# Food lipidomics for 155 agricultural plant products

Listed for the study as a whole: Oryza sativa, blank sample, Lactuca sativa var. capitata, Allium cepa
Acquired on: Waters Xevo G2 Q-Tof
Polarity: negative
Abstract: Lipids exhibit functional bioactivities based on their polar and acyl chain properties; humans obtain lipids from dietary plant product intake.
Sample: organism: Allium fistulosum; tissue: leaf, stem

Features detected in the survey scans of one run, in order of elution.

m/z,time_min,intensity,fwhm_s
123.0572,2.49,3.1e2,2
160.8455,2.49,2.6e2,3
844.4183,2.50,3.9e2,2
148.0520,2.50,2.3e2,3
137.0044,2.50,2.1e2,2
200.8631,2.50,1.8e2,5
160.8415,2.50,4.7e2,2
636.4128,2.51,3.9e2,2
199.8058,2.51,3.4e2,2
645.4144,2.51,7.5e2,5
137.0088,2.51,4.8e2,2
605.3910,2.51,2.7e2,4
134.8941,2.51,2.3e2,4
261.8954,2.51,4.3e2,5
670.4483,2.51,3.0e2,3
197.8095,2.52,6.6e2,4
671.4655,2.52,3.7e2,6
142.8844,2.52,2.6e2,3
653.4245,2.52,2.2e2,3
210.9484,2.52,2.1e2,2
635.3969,2.53,6.9e2,3
144.9223,2.53,3.5e2,3
672.4691,2.54,1.8e2,2
255.8219,2.54,4.2e2,3
320.7184,2.55,2.9e2,4
669.4486,2.56,5.8e2,3
652.4131,2.56,4.5e2,2
160.8426,2.56,3.4e2,4
162.8397,2.56,3.3e2,3
746.4503,2.56,2.8e2,2
297.8703,2.56,2.0e2,2
324.7164,2.57,3.0e2,1
762.2527,2.57,3.2e2,2
261.8934,2.58,5.0e2,2
695.4623,2.58,3.3e2,4
853.4936,2.58,2.0e2,2
123.0573,2.59,2.4e2,2
610.3699,2.59,2.0e2,1
635.4217,2.59,6.9e2,2
182.8390,2.59,1.8e2,4
299.8687,2.59,2.8e2,2
255.8243,2.60,3.6e2,2
671.4720,2.60,2.6e2,2
755.4595,2.60,2.3e2,2
261.8916,2.60,7.8e2,2
142.8846,2.60,2.7e2,2
318.7103,2.60,2.0e2,2
849.4961,2.62,2.7e2,1
162.8407,2.62,5.0e2,1
695.4734,2.62,3.2e2,2
399.9283,2.62,1.8e2,4
669.4562,2.62,5.7e2,2
873.5538,2.62,1.9e2,3
634.4144,2.63,5.4e2,2
160.8456,2.63,2.7e2,2
259.8145,2.63,2.0e2,2
197.8108,2.63,7.6e2,5
671.4642,2.64,4.8e2,2
101.9344,2.64,3.9e2,3
137.0075,2.64,2.8e2,2
106.0406,2.64,2.1e2,4
670.4636,2.64,3.0e2,2
177.9067,2.64,2.1e2,2
693.4537,2.65,2.1e2,2
322.7130,2.65,2.9e2,2
645.4131,2.65,7.1e2,1
187.8587,2.65,3.9e2,2
408.1633,2.65,3.5e2,2
160.8410,2.65,2.2e2,2
442.0755,2.65,1.9e2,1
398.1277,2.66,3.0e2,1
225.8002,2.66,2.0e2,2
255.8205,2.67,6.1e2,2
379.1584,2.67,3.1e2,3
217.8509,2.67,2.0e2,2
137.0104,2.67,4.3e2,2
142.8798,2.67,2.2e2,2
670.4479,2.68,4.6e2,2
123.0556,2.68,2.7e2,6
687.4557,2.68,2.4e2,2
159.9755,2.68,2.2e2,4
221.8436,2.69,6.1e2,3
169.8763,2.69,1.8e2,5
695.4565,2.69,2.7e2,2
610.3675,2.69,2.2e2,2
220.8473,2.69,1.8e2,4
257.8184,2.70,7.2e2,3
967.5613,2.70,4.2e2,3
998.5838,2.70,1.9e2,2
257.8112,2.70,6.7e2,3
144.8795,2.70,3.8e2,2
223.8409,2.70,2.1e2,3
263.8870,2.70,2.7e2,2
259.8172,2.70,2.6e2,2
324.7064,2.70,2.3e2,1
995.5592,2.71,2.3e2,2
200.8582,2.71,2.0e2,4
1013.5678,2.71,3.7e2,2
144.9215,2.72,2.8e2,2
1014.5655,2.73,3.2e2,1
691.4252,2.73,3.1e2,2
195.8131,2.73,5.8e2,2
142.8846,2.73,4.0e2,1
255.8206,2.74,7.3e2,3
109.0377,2.74,4.8e2,2
199.8063,2.74,3.7e2,6
142.8803,2.74,2.5e2,3
465.3039,2.75,4.3e2,3
849.5287,2.75,3.9e2,4
101.9340,2.75,2.9e2,5
299.8685,2.75,2.0e2,2
465.3109,2.76,2.8e2,3
219.9506,2.76,1.9e2,1
255.2373,2.77,3.8e2,3
645.3984,2.77,2.6e2,3
197.8038,2.77,7.8e2,2
116.9270,2.77,2.5e2,3
162.8373,2.77,2.3e2,4
320.7211,2.78,3.3e2,2
691.4322,2.78,2.2e2,2
199.8023,2.79,2.4e2,2
160.9788,2.79,2.1e2,1
134.0348,2.79,2.0e2,1
671.4656,2.79,4.3e2,4
303.9407,2.79,2.7e2,3
160.8424,2.79,2.4e2,7
669.4494,2.80,7.4e2,2
255.8267,2.81,7.0e2,2
182.8358,2.81,2.4e2,2
160.8468,2.81,2.0e2,2
144.9233,2.82,3.7e2,2
137.0092,2.82,2.6e2,3
322.7204,2.83,5.1e2,2
142.8801,2.83,3.2e2,4
197.8069,2.84,5.5e2,2
199.8072,2.84,4.6e2,3
324.7110,2.84,3.0e2,3
320.7182,2.84,5.0e2,5
322.7148,2.84,3.4e2,2
261.8894,2.84,3.2e2,2
225.8013,2.84,3.1e2,2
761.4932,2.84,2.4e2,1
693.4409,2.85,2.5e2,3
263.8918,2.85,2.4e2,2
255.8230,2.86,5.0e2,5
259.8139,2.86,2.4e2,2
299.8634,2.86,2.0e2,1
257.8205,2.87,4.4e2,2
256.2334,2.87,3.7e2,2
997.5728,2.87,3.6e2,3
160.8418,2.87,2.4e2,4
109.0390,2.87,6.8e2,2
355.1657,2.87,4.1e2,1
144.8833,2.88,5.0e2,2
134.0357,2.88,2.2e2,4
255.8267,2.88,4.3e2,3
384.1623,2.89,4.5e2,2
162.8397,2.89,2.4e2,5
697.4905,2.89,1.9e2,3
322.7186,2.89,4.7e2,3
857.5187,2.90,4.4e2,2
200.8568,2.90,4.1e2,3
261.8950,2.90,2.4e2,2
850.5271,2.90,2.1e2,3
199.8037,2.90,5.0e2,3
106.0409,2.90,2.4e2,4
691.4236,2.91,3.0e2,2
790.5198,2.91,3.6e2,1
695.4719,2.91,3.3e2,2
318.7146,2.91,1.9e2,2
257.8195,2.92,3.6e2,2
805.5025,2.92,2.9e2,2
297.8646,2.92,3.3e2,2
691.4355,2.93,4.8e2,2
887.4931,2.93,2.3e2,2
849.5090,2.93,2.1e2,3
852.5181,2.93,6.2e2,3
669.4455,2.93,5.5e2,2
144.8794,2.93,4.6e2,1
842.4851,2.93,3.4e2,2
101.9330,2.93,2.3e2,3
670.4637,2.94,3.8e2,2
805.5184,2.94,3.5e2,4
843.4864,2.94,3.5e2,1
320.7125,2.94,2.9e2,2
827.5003,2.94,2.7e2,3
160.8400,2.95,3.1e2,4
834.5178,2.95,2.8e2,1
259.8165,2.95,2.5e2,2
825.4900,2.95,5.4e2,2
787.5058,2.95,3.1e2,2
850.5096,2.95,2.9e2,2
875.5434,2.95,2.3e2,2
831.4997,2.96,2.2e2,3
107.0253,2.96,1.9e2,4
257.8204,2.97,6.1e2,4
144.9218,2.97,4.0e2,1
691.4440,2.99,6.2e2,2
887.4820,2.99,2.4e2,1
134.8951,2.99,2.4e2,1
